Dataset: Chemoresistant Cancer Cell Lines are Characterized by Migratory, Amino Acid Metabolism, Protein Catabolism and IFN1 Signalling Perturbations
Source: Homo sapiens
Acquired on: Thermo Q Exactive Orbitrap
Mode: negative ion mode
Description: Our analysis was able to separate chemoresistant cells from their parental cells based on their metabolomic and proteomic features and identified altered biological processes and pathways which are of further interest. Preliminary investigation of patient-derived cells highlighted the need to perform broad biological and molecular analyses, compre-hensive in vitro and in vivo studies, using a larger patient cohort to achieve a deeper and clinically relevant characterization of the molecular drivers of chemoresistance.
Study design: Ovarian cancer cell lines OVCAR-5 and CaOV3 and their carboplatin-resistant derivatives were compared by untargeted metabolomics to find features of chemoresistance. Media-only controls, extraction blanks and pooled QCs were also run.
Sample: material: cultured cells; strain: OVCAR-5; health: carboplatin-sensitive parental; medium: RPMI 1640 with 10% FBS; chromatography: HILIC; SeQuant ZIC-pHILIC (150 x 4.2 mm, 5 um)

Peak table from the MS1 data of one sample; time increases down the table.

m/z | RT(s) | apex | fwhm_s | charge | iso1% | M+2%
265.147 | 401 | 3.9e5 | 59 | - | - | -
492.637 | 401 | 3.1e5 | 24 | - | - | -
581.571 | 401 | 2.9e5 | 36 | - | - | -
482.695 | 401 | 2.6e5 | 46 | - | - | -
577.575 | 402 | 7.1e5 | 43 | - | - | -
391.764 | 402 | 3.4e5 | 45 | - | - | -
221.154 | 402 | 2.3e5 | 36 | - | - | -
208.884 | 403 | 2.2e6 | 72 | - | - | -
490.640 | 403 | 8.5e5 | 47 | - | - | -
236.759 | 405 | 1.8e6 | 49 | - | - | -
395.714 | 405 | 1.5e6 | 55 | - | - | -
486.645 | 405 | 1.5e6 | 54 | - | - | -
488.643 | 405 | 1.4e6 | 50 | - | - | -
332.659 | 405 | 5.4e5 | 45 | - | - | -
319.760 | 405 | 3.4e5 | 22 | - | - | -
309.172 | 405 | 2.8e5 | 25 | - | - | -
648.495 | 405 | 2.6e5 | 16 | - | - | -
581.526 | 406 | 9.6e5 | 28 | - | - | -
334.657 | 406 | 4.6e5 | 26 | - | - | -
403.705 | 406 | 2.7e5 | 34 | - | - | -
545.595 | 406 | 2.5e5 | 65 | - | - | -
130.915 | 406 | 2.3e5 | 39 | - | - | -
301.813 | 407 | 6.1e5 | 59 | - | - | -
130.059 | 407 | 5.4e5 | 34 | - | - | -
201.169 | 407 | 3.5e5 | 45 | - | - | -
745.421 | 407 | 2.9e5 | 35 | - | - | -
477.681 | 407 | 2.3e5 | 43 | - | - | -
241.217 | 408 | 4.1e5 | 35 | - | - | -
568.595 | 408 | 3.0e5 | 13 | - | - | -
315.809 | 409 | 1.1e6 | 33 | - | - | -
575.577 | 409 | 6.6e5 | 44 | - | - | -
392.724 | 409 | 6.2e5 | 27 | - | - | -
406.740 | 409 | 5.4e5 | 26 | - | - | -
207.865 | 409 | 3.0e5 | 28 | - | - | -
221.861 | 410 | 6.9e5 | 27 | - | - | -
157.123 | 410 | 4.7e5 | 57 | - | - | -
91.939 | 410 | 3.9e5 | 57 | - | - | -
290.082 | 410 | 3.3e5 | 11 | - | - | -
132.929 | 410 | 3.2e5 | 24 | - | - | -
668.508 | 410 | 2.8e5 | 46 | - | - | -
588.203 | 410 | 2.5e5 | 21 | - | - | -
299.815 | 411 | 1.4e6 | 55 | - | - | -
299.796 | 411 | 8.0e5 | 25 | - | - | -
484.648 | 411 | 6.5e5 | 33 | - | - | -
402.744 | 411 | 5.0e5 | 25 | - | - | -
495.672 | 411 | 4.3e5 | 24 | - | - | -
472.665 | 411 | 3.6e5 | 21 | - | - | -
309.783 | 411 | 2.9e5 | 51 | - | - | -
321.757 | 411 | 2.5e5 | 25 | - | - | -
401.706 | 412 | 1.2e6 | 55 | - | - | -
465.662 | 412 | 6.1e5 | 38 | - | - | -
579.574 | 412 | 4.9e5 | 43 | - | - | -
210.863 | 412 | 3.8e5 | 25 | - | - | -
461.666 | 412 | 3.7e5 | 24 | - | - | -
171.139 | 412 | 3.5e5 | 32 | - | - | -
91.022 | 412 | 2.9e5 | 15 | - | - | -
201.124 | 412 | 2.9e5 | 9 | - | - | -
201.180 | 412 | 2.4e5 | 7 | - | - | -
304.794 | 412 | 2.3e5 | 74 | - | - | -
761.388 | 412 | 2.3e5 | 7 | - | - | -
573.581 | 412 | 2.3e5 | 33 | - | - | -
238.108 | 413 | 9.1e5 | 31 | - | - | -
224.879 | 413 | 5.5e5 | 37 | - | - | -
381.202 | 413 | 5.5e5 | 32 | - | - | -
474.661 | 413 | 3.3e5 | 32 | - | - | -
473.310 | 413 | 3.0e5 | 15 | - | - | -
177.092 | 413 | 2.8e5 | 15 | - | - | -
822.575 | 413 | 2.3e5 | 34 | - | - | -
143.107 | 413 | 5.3e5 | 29 | - | - | -
383.734 | 413 | 4.6e5 | 26 | - | - | -
390.747 | 413 | 4.0e5 | 30 | - | - | -
230.827 | 413 | 3.9e5 | 29 | - | - | -
554.595 | 413 | 3.5e5 | 30 | - | - | -
551.269 | 413 | 2.9e5 | 20 | - | - | -
227.878 | 413 | 2.4e5 | 54 | - | - | -
293.175 | 414 | 1.4e6 | 56 | - | - | -
297.816 | 414 | 1.1e6 | 51 | - | - | -
199.170 | 414 | 1.0e6 | 48 | - | - | -
404.742 | 414 | 8.1e5 | 25 | - | - | -
178.873 | 414 | 7.9e5 | 74 | - | - | -
463.664 | 414 | 6.6e5 | 36 | - | - | -
388.749 | 414 | 6.3e5 | 27 | - | - | -
488.598 | 414 | 5.8e5 | 28 | - | - | -
388.726 | 414 | 4.3e5 | 19 | - | - | -
479.658 | 414 | 3.9e5 | 25 | - | - | -
308.795 | 414 | 3.9e5 | 33 | - | - | -
807.593 | 414 | 2.9e5 | 37 | - | - | -
491.676 | 414 | 2.8e5 | 12 | - | - | -
757.435 | 414 | 2.8e5 | 14 | - | - | -
562.565 | 414 | 2.6e5 | 22 | - | - | -
586.206 | 414 | 2.5e5 | 15 | - | - | -
584.605 | 414 | 2.4e5 | 16 | - | - | -
556.593 | 414 | 2.4e5 | 24 | - | - | -
834.352 | 414 | 2.3e5 | 14 | - | - | -
399.666 | 415 | 1.9e6 | 61 | - | - | -
301.794 | 415 | 9.8e5 | 29 | - | - | -
385.234 | 415 | 7.1e5 | 14 | 1 | 25 | -
154.087 | 415 | 7.0e5 | 15 | - | - | -
89.941 | 415 | 6.1e5 | 11 | - | - | -
303.791 | 415 | 4.4e5 | 33 | - | - | -
493.675 | 415 | 4.3e5 | 22 | - | - | -
386.749 | 415 | 3.5e5 | 45 | - | - | -
666.509 | 415 | 3.1e5 | 29 | - | - | -
312.792 | 415 | 2.5e5 | 22 | - | - | -
549.227 | 415 | 2.3e5 | 23 | - | - | -
317.762 | 415 | 2.3e5 | 17 | - | - | -
597.303 | 416 | 2.6e6 | 16 | 1 | 29 | 22
115.076 | 416 | 1.6e6 | 9 | - | - | -
390.726 | 416 | 8.8e5 | 26 | - | - | -
527.344 | 416 | 8.7e5 | 16 | - | - | -
313.811 | 416 | 7.5e5 | 33 | - | - | -
549.270 | 416 | 6.6e5 | 15 | - | - | -
281.059 | 416 | 5.8e5 | 9 | - | - | -
753.510 | 416 | 5.6e5 | 9 | - | - | -
487.305 | 416 | 3.9e5 | 12 | - | - | -
239.140 | 416 | 2.8e5 | 21 | - | - | -
378.728 | 416 | 2.5e5 | 33 | - | - | -
570.593 | 416 | 2.4e5 | 10 | - | - | -
317.807 | 417 | 5.4e5 | 34 | - | - | -
448.306 | 417 | 5.1e5 | 9 | - | - | -
241.071 | 417 | 4.7e5 | 11 | - | - | -
481.658 | 417 | 4.0e5 | 20 | - | - | -
775.438 | 417 | 3.3e5 | 9 | - | - | -
181.991 | 417 | 2.8e5 | 7 | - | - | -
242.186 | 418 | 2.0e6 | 6 | - | - | -
130.931 | 418 | 8.0e5 | 26 | - | - | -
219.863 | 418 | 7.9e5 | 25 | - | - | -
149.060 | 418 | 7.8e5 | 7 | - | - | -
587.200 | 418 | 7.6e5 | 25 | - | - | -
171.102 | 418 | 7.5e5 | 18 | - | - | -
585.203 | 418 | 7.3e5 | 22 | - | - | -
310.794 | 418 | 4.9e5 | 18 | - | - | -
569.272 | 418 | 4.3e5 | 10 | - | - | -
174.059 | 418 | 4.1e5 | 6 | - | - | -
571.287 | 418 | 4.1e5 | 11 | - | - | -
672.456 | 418 | 3.4e5 | 26 | - | - | -
184.991 | 418 | 3.3e5 | 5 | - | - | -
164.035 | 418 | 3.0e5 | 5 | - | - | -
187.134 | 418 | 2.5e5 | 7 | - | - | -
171.066 | 419 | 2.0e6 | 8 | - | - | -
490.596 | 419 | 1.6e6 | 32 | - | - | -
288.156 | 419 | 1.3e6 | 7 | 1 | 25 | -
110.024 | 419 | 6.3e5 | 7 | - | - | -
287.161 | 419 | 5.2e5 | 5 | - | - | -
226.877 | 419 | 4.5e5 | 39 | - | - | -
754.514 | 419 | 4.0e5 | 12 | - | - | -
212.861 | 419 | 3.7e5 | 39 | - | - | -
965.661 | 419 | 3.2e5 | 6 | - | - | -
134.007 | 419 | 2.9e5 | 4 | - | - | -
135.971 | 419 | 2.6e5 | 14 | - | - | -
149.107 | 419 | 2.3e5 | 6 | - | - | -
492.594 | 420 | 1.9e6 | 52 | - | - | -
127.040 | 420 | 1.1e6 | 5 | - | - | -
241.996 | 420 | 9.4e5 | 6 | 2 | 27 | -
407.656 | 420 | 8.0e5 | 24 | - | - | -
145.087 | 420 | 6.7e5 | 5 | - | - | -
583.524 | 420 | 6.4e5 | 31 | - | - | -
157.087 | 420 | 5.4e5 | 12 | - | - | -
142.100 | 420 | 4.1e5 | 5 | - | - | -
242.994 | 420 | 3.5e5 | 4 | - | - | -
226.018 | 420 | 3.4e5 | 6 | - | - | -
313.733 | 420 | 2.8e5 | 28 | - | - | -
1031.552 | 421 | 1.9e6 | 5 | 1 | 69 | -
236.093 | 421 | 1.8e6 | 4 | - | - | -
579.216 | 421 | 1.3e6 | 3 | - | - | -
652.492 | 421 | 1.2e6 | 54 | - | - | -
237.124 | 421 | 1.1e6 | 19 | - | - | -
650.494 | 421 | 9.3e5 | 36 | - | - | -
654.490 | 421 | 8.5e5 | 37 | - | - | -
559.564 | 421 | 8.0e5 | 64 | - | - | -
414.969 | 421 | 7.7e5 | 5 | - | - | -
203.002 | 421 | 6.1e5 | 5 | - | - | -
743.423 | 421 | 5.8e5 | 26 | - | - | -
579.528 | 421 | 5.5e5 | 24 | - | - | -
656.488 | 421 | 5.3e5 | 41 | - | - | -
741.424 | 421 | 5.2e5 | 33 | - | - | -
199.061 | 421 | 5.1e5 | 5 | - | - | -
187.097 | 421 | 4.8e5 | 5 | - | - | -
522.283 | 421 | 4.2e5 | 13 | - | - | -
152.985 | 421 | 4.2e5 | 5 | - | - | -
670.458 | 421 | 4.1e5 | 29 | - | - | -
189.113 | 421 | 4.1e5 | 5 | - | - | -
173.118 | 421 | 3.8e5 | 4 | - | - | -
369.727 | 421 | 3.3e5 | 22 | - | - | -
416.968 | 421 | 3.0e5 | 7 | - | - | -
569.554 | 421 | 2.7e5 | 23 | - | - | -
394.695 | 422 | 2.5e6 | 5 | - | - | -
126.002 | 422 | 2.4e6 | 3 | - | - | -
135.045 | 422 | 2.4e6 | 4 | - | - | -
513.154 | 422 | 2.4e6 | 4 | - | - | -
209.045 | 422 | 2.3e6 | 3 | - | - | -
165.055 | 422 | 2.3e6 | 5 | - | - | -
220.064 | 422 | 2.1e6 | 4 | - | - | -
241.119 | 422 | 2.1e6 | 3 | - | - | -
169.991 | 422 | 2.1e6 | 3 | - | - | -
203.869 | 422 | 1.8e6 | 39 | - | - | -
206.046 | 422 | 1.8e6 | 4 | - | - | -
157.050 | 422 | 1.8e6 | 4 | - | - | -
376.014 | 422 | 1.7e6 | 5 | - | - | -
390.699 | 422 | 1.6e6 | 5 | - | - | -
374.731 | 422 | 1.6e6 | 36 | - | - | -
481.629 | 422 | 1.6e6 | 5 | - | - | -
483.627 | 422 | 1.5e6 | 5 | - | - | -
294.798 | 422 | 1.5e6 | 36 | - | - | -
205.866 | 422 | 1.5e6 | 36 | - | - | -
275.104 | 422 | 1.5e6 | 3 | - | - | -
116.934 | 422 | 1.5e6 | 47 | - | - | -
287.797 | 422 | 1.5e6 | 38 | - | - | -
206.082 | 422 | 1.4e6 | 4 | - | - | -
211.058 | 422 | 1.4e6 | 4 | - | - | -
149.028 | 422 | 1.2e6 | 3 | - | - | -
155.035 | 422 | 1.2e6 | 3 | - | - | -
323.106 | 422 | 1.2e6 | 5 | - | - | -
307.761 | 422 | 1.1e6 | 5 | - | - | -
188.035 | 422 | 9.7e5 | 4 | - | - | -
376.133 | 422 | 9.5e5 | 9 | - | - | -
213.076 | 422 | 9.5e5 | 5 | - | - | -
105.001 | 422 | 9.2e5 | 4 | - | - | -
99.045 | 422 | 9.2e5 | 3 | - | - | -
292.800 | 422 | 9.1e5 | 23 | - | - | -
372.733 | 422 | 8.4e5 | 36 | - | - | -
145.991 | 422 | 8.4e5 | 5 | - | - | -
156.066 | 422 | 7.9e5 | 3 | - | - | -
142.051 | 422 | 7.8e5 | 5 | - | - | -
159.102 | 422 | 7.7e5 | 3 | - | - | -
378.011 | 422 | 7.7e5 | 5 | - | - | -
144.045 | 422 | 7.6e5 | 3 | - | - | -
479.632 | 422 | 7.3e5 | 4 | - | - | -
200.038 | 422 | 7.2e5 | 4 | - | - | -
204.069 | 422 | 7.0e5 | 3 | - | - | -
218.048 | 422 | 6.3e5 | 5 | - | - | -
143.071 | 422 | 6.2e5 | 5 | - | - | -
185.081 | 422 | 6.2e5 | 5 | - | - | -
572.560 | 422 | 6.1e5 | 5 | - | - | -
485.626 | 422 | 5.9e5 | 5 | - | - | -
570.562 | 422 | 5.6e5 | 4 | - | - | -
193.007 | 422 | 5.4e5 | 4 | - | - | -
88.263 | 422 | 5.3e5 | 4 | - | - | -
224.092 | 422 | 4.8e5 | 4 | - | - | -
375.030 | 422 | 4.6e5 | 5 | - | - | -
326.893 | 422 | 4.5e5 | 4 | - | - | -
574.558 | 422 | 4.4e5 | 11 | - | - | -
218.828 | 422 | 4.1e5 | 8 | - | - | -
201.076 | 422 | 3.9e5 | 5 | - | - | -
173.082 | 422 | 3.8e5 | 5 | - | - | -
185.045 | 422 | 3.7e5 | 5 | - | - | -
385.732 | 422 | 3.7e5 | 26 | - | - | -
212.845 | 422 | 3.3e5 | 10 | - | - | -
184.061 | 422 | 3.3e5 | 6 | - | - | -
159.056 | 422 | 3.1e5 | 4 | - | - | -
221.811 | 422 | 2.9e5 | 10 | - | - | -
221.789 | 422 | 2.6e5 | 9 | - | - | -
127.076 | 422 | 2.5e5 | 6 | - | - | -
283.801 | 423 | 2.3e6 | 52 | - | - | -
203.049 | 423 | 1.4e6 | 4 | - | - | -
227.053 | 423 | 1.4e6 | 5 | - | - | -
328.151 | 423 | 1.2e6 | 4 | - | - | -
238.072 | 423 | 1.2e6 | 4 | - | - | -
130.033 | 423 | 1.0e6 | 4 | - | - | -
376.729 | 423 | 1.0e6 | 35 | - | - | -
423.122 | 423 | 9.8e5 | 4 | - | - | -
396.693 | 423 | 9.8e5 | 5 | - | - | -
526.186 | 423 | 8.7e5 | 4 | - | - | -
357.061 | 423 | 8.3e5 | 3 | - | - | -
296.797 | 423 | 6.2e5 | 56 | - | - | -
903.459 | 423 | 5.8e5 | 3 | - | - | -
143.035 | 423 | 4.2e5 | 25 | - | - | -
467.660 | 423 | 3.2e5 | 24 | - | - | -
149.986 | 423 | 2.7e5 | 3 | - | - | -
565.558 | 423 | 1.8e6 | 94 | - | - | -
585.522 | 423 | 3.7e5 | 25 | - | - | -
860.516 | 424 | 4.7e5 | 11 | - | - | -
185.886 | 425 | 3.5e5 | 12 | - | - | -
289.472 | 428 | 3.0e5 | 5 | - | - | -
381.742 | 429 | 2.5e5 | 9 | - | - | -
636.349 | 430 | 3.4e5 | 11 | - | - | -
98.934 | 431 | 1.3e6 | 17 | - | - | -
306.155 | 431 | 7.0e5 | 17 | 1 | 22 | -
244.155 | 431 | 4.1e5 | 16 | - | - | -
658.319 | 433 | 7.9e5 | 17 | 1 | 32 | -
580.949 | 433 | 3.6e5 | 19 | - | - | -
200.165 | 433 | 3.1e5 | 15 | - | - | -
254.697 | 433 | 3.9e5 | 8 | - | - | -
258.511 | 433 | 2.7e5 | 15 | - | - | -
883.483 | 434 | 4.5e5 | 18 | 1 | 53 | -
454.110 | 435 | 1.6e6 | 21 | - | - | -
579.951 | 435 | 1.1e6 | 18 | - | - | -
577.953 | 435 | 1.1e6 | 19 | - | - | -
257.512 | 435 | 6.0e5 | 15 | - | - | -
518.025 | 435 | 5.4e5 | 15 | 1 | 36 | 35
267.478 | 435 | 4.5e5 | 13 | - | - | -
517.025 | 435 | 4.0e5 | 13 | - | - | -
581.948 | 435 | 4.0e5 | 13 | - | - | -
266.478 | 435 | 3.7e5 | 15 | - | - | -
470.027 | 435 | 3.2e5 | 23 | 1 | 39 | 58
301.979 | 435 | 3.0e5 | 13 | - | - | -
657.316 | 436 | 2.0e6 | 17 | - | - | -
198.864 | 436 | 9.4e5 | 299 | - | - | -
516.029 | 436 | 9.3e5 | 16 | - | - | -
576.945 | 436 | 6.5e5 | 19 | - | - | -
298.155 | 436 | 2.6e5 | 12 | - | - | -
515.024 | 437 | 5.1e5 | 19 | - | - | -
288.473 | 437 | 3.0e5 | 15 | - | - | -
455.113 | 438 | 4.3e5 | 16 | - | - | -
597.386 | 438 | 2.5e5 | 32 | - | - | -
578.946 | 439 | 6.5e5 | 21 | - | - | -
384.700 | 440 | 7.6e5 | 139 | - | - | -
96.935 | 441 | 2.6e6 | 5 | - | - | -
534.953 | 441 | 2.7e5 | 14 | - | - | -
178.018 | 442 | 3.0e5 | 15 | - | - | -
98.934 | 444 | 1.7e6 | 8 | - | - | -
371.218 | 445 | 4.6e5 | 94 | - | - | -
147.066 | 445 | 3.8e5 | 17 | - | - | -
203.803 | 445 | 2.7e5 | 15 | - | - | -
218.793 | 445 | 2.4e5 | 41 | - | - | -
176.867 | 446 | 5.4e5 | 75 | - | - | -
89.024 | 447 | 1.4e6 | 22 | - | - | -
234.761 | 448 | 1.2e6 | 76 | - | - | -
196.832 | 448 | 3.2e5 | 43 | - | - | -
194.834 | 448 | 3.1e5 | 22 | - | - | -
205.799 | 448 | 2.9e5 | 9 | - | - | -
321.696 | 448 | 2.7e5 | 8 | - | - | -
307.726 | 448 | 2.3e5 | 19 | - | - | -
214.798 | 449 | 1.2e6 | 64 | - | - | -
216.795 | 449 | 8.2e5 | 44 | - | - | -
236.758 | 449 | 4.7e5 | 22 | - | - | -
87.045 | 449 | 3.1e5 | 23 | - | - | -
133.041 | 449 | 2.6e5 | 10 | - | - | -
232.763 | 450 | 1.6e6 | 76 | - | - | -
230.766 | 450 | 9.3e5 | 59 | - | - | -
212.800 | 450 | 8.7e5 | 48 | - | - | -
178.866 | 450 | 5.1e5 | 35 | - | - | -
294.729 | 450 | 3.5e5 | 8 | - | - | -
138.056 | 450 | 3.3e5 | 12 | - | - | -
159.887 | 451 | 7.7e5 | 52 | - | - | -
98.934 | 452 | 1.7e6 | 17 | - | - | -
141.920 | 453 | 3.9e5 | 38 | - | - | -
267.090 | 453 | 3.2e5 | 15 | - | - | -
301.732 | 454 | 2.8e5 | 71 | - | - | -
137.035 | 455 | 2.7e5 | 19 | - | - | -
515.327 | 457 | 1.4e6 | 90 | - | - | -
386.698 | 457 | 6.9e5 | 116 | - | - | -
191.082 | 457 | 2.3e5 | 15 | - | - | -
161.884 | 458 | 5.9e5 | 53 | - | - | -
249.996 | 458 | 2.3e5 | 15 | - | - | -
205.848 | 460 | 4.6e5 | 10 | - | - | -
169.098 | 460 | 3.7e5 | 163 | - | - | -
677.392 | 460 | 2.4e5 | 23 | - | - | -
294.829 | 460 | 2.3e5 | 5 | - | - | -
297.766 | 461 | 9.0e5 | 176 | - | - | -
382.701 | 461 | 4.0e5 | 44 | - | - | -
144.030 | 461 | 3.5e5 | 13 | - | - | -
296.797 | 461 | 2.8e5 | 36 | - | - | -
265.965 | 462 | 5.6e5 | 13 | - | - | -
247.998 | 462 | 5.2e5 | 12 | - | - | -
177.022 | 463 | 1.0e6 | 15 | - | - | -
281.088 | 463 | 3.6e5 | 13 | - | - | -
150.056 | 463 | 3.3e5 | 14 | - | - | -
176.056 | 464 | 2.6e5 | 15 | - | - | -
267.962 | 464 | 3.9e5 | 13 | - | - | -
213.011 | 465 | 2.4e5 | 5 | - | - | -
675.388 | 466 | 1.7e6 | 26 | - | - | -
299.763 | 466 | 3.1e5 | 36 | - | - | -
204.033 | 468 | 6.0e5 | 15 | - | - | -
676.391 | 469 | 6.6e5 | 26 | - | - | -
205.796 | 471 | 3.2e5 | 8 | - | - | -
615.390 | 472 | 4.8e5 | 26 | - | - | -
516.329 | 472 | 3.2e5 | 76 | - | - | -
133.991 | 474 | 1.3e6 | 14 | - | - | -
479.195 | 474 | 9.8e5 | 20 | 1 | 32 | 14
586.326 | 474 | 6.8e5 | 13 | 1 | 44 | -
205.867 | 474 | 5.6e5 | 10 | - | - | -
205.806 | 474 | 3.1e5 | 5 | - | - | -
203.002 | 475 | 4.3e5 | 15 | - | - | -
292.800 | 475 | 3.0e5 | 21 | - | - | -
255.088 | 475 | 2.8e5 | 22 | - | - | -
280.025 | 477 | 2.7e5 | 46 | - | - | -
389.691 | 479 | 1.6e6 | 137 | - | - | -
392.663 | 479 | 2.5e5 | 40 | - | - | -
136.928 | 480 | 2.8e5 | 56 | - | - | -
252.087 | 483 | 8.0e5 | 14 | - | - | -
317.999 | 484 | 6.1e5 | 46 | - | - | -
205.848 | 484 | 4.8e5 | 11 | - | - | -
164.035 | 484 | 3.3e5 | 14 | - | - | -
100.985 | 484 | 6.0e5 | 86 | - | - | -
115.040 | 484 | 5.4e5 | 32 | - | - | -
125.035 | 484 | 3.3e5 | 12 | - | - | -
205.858 | 484 | 2.7e5 | 11 | - | - | -
295.768 | 485 | 1.4e6 | 172 | - | - | -
230.853 | 485 | 3.0e5 | 5 | - | - | -
192.033 | 487 | 6.6e5 | 38 | - | - | -
204.066 | 488 | 2.1e6 | 14 | - | - | -
205.867 | 491 | 4.6e5 | 39 | - | - | -
205.070 | 491 | 3.4e5 | 12 | - | - | -
186.040 | 493 | 4.6e5 | 11 | - | - | -
158.046 | 494 | 3.0e5 | 20 | - | - | -
161.045 | 494 | 4.4e5 | 22 | - | - | -
323.693 | 494 | 2.4e5 | 74 | - | - | -
205.806 | 496 | 2.6e5 | 25 | - | - | -
296.728 | 496 | 2.5e5 | 80 | - | - | -
